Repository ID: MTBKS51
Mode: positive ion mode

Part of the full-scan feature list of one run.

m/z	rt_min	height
547.486	15.58	1.1e2
618.587	15.58	1.0e2
642.548	15.58	9.9e1
419.334	15.58	9.0e1
502.419	15.58	8.4e1
605.564	15.58	8.2e1
746.552	15.58	7.9e1
593.566	15.58	7.8e1
397.342	15.58	7.5e1
616.574	15.58	7.1e1
379.304	15.58	6.9e1
597.487	15.58	6.8e1
685.565	15.58	6.0e1
617.570	15.58	5.5e1
394.339	15.58	5.0e1
555.560	15.58	4.6e1
677.666	15.58	3.4e1
141.983	15.59	1.2e2
465.406	15.59	1.2e2
558.487	15.59	1.0e2
470.459	15.59	9.6e1
489.408	15.59	9.0e1
660.489	15.59	5.4e1
365.280	15.59	5.1e1
639.535	15.59	4.0e1
337.255	15.59	3.3e1
437.370	15.60	9.2e1
539.528	15.60	8.9e1
490.424	15.60	8.7e1
650.641	15.60	7.7e1
349.271	15.60	5.9e1
669.552	15.60	4.6e1
525.397	15.60	4.6e1
791.581	15.60	3.4e1
540.538	15.61	1.4e2
622.618	15.61	1.0e2
632.596	15.61	9.5e1
467.419	15.61	9.3e1
790.589	15.61	6.1e1
149.022	15.61	5.7e1
664.667	15.61	5.7e1
653.527	15.61	4.3e1
420.346	15.61	4.2e1
327.262	15.61	3.6e1
383.326	15.61	3.4e1
504.437	15.62	9.7e1
186.978	15.62	9.3e1
516.442	15.62	8.2e1
660.633	15.62	7.2e1
514.523	15.62	5.1e1
672.638	15.62	5.0e1
165.989	15.62	4.2e1
569.581	15.62	4.0e1
417.314	15.62	3.7e1
580.563	15.63	1.4e2
571.468	15.63	1.2e2
438.380	15.63	1.1e2
544.473	15.63	9.9e1
503.424	15.63	9.6e1
616.459	15.63	6.7e1
619.589	15.63	5.9e1
533.365	15.63	5.7e1
581.466	15.63	4.9e1
703.530	15.63	4.6e1
682.600	15.63	4.6e1
375.268	15.63	4.3e1
711.613	15.63	3.3e1
551.511	15.64	1.3e2
584.483	15.64	1.1e2
648.621	15.64	9.6e1
366.309	15.64	8.2e1
746.563	15.64	7.5e1
444.342	15.64	4.3e1
704.689	15.64	3.3e1
391.286	15.64	8.1e1
553.541	15.64	8.1e1
425.373	15.64	8.0e1
541.441	15.64	7.2e1
663.640	15.64	4.7e1
145.952	15.64	4.6e1
661.639	15.64	4.5e1
472.469	15.64	4.3e1
373.246	15.64	3.8e1
574.526	15.65	1.2e2
424.359	15.65	1.2e2
609.596	15.65	8.3e1
638.643	15.65	6.9e1
627.523	15.65	5.8e1
384.346	15.65	5.7e1
619.439	15.65	5.5e1
541.534	15.65	5.4e1
714.593	15.65	5.1e1
102.089	15.65	4.7e1
352.289	15.65	3.8e1
432.338	15.65	3.6e1
486.490	15.65	3.6e1
475.395	15.66	1.4e2
465.397	15.66	1.2e2
493.441	15.66	1.1e2
464.404	15.66	9.7e1
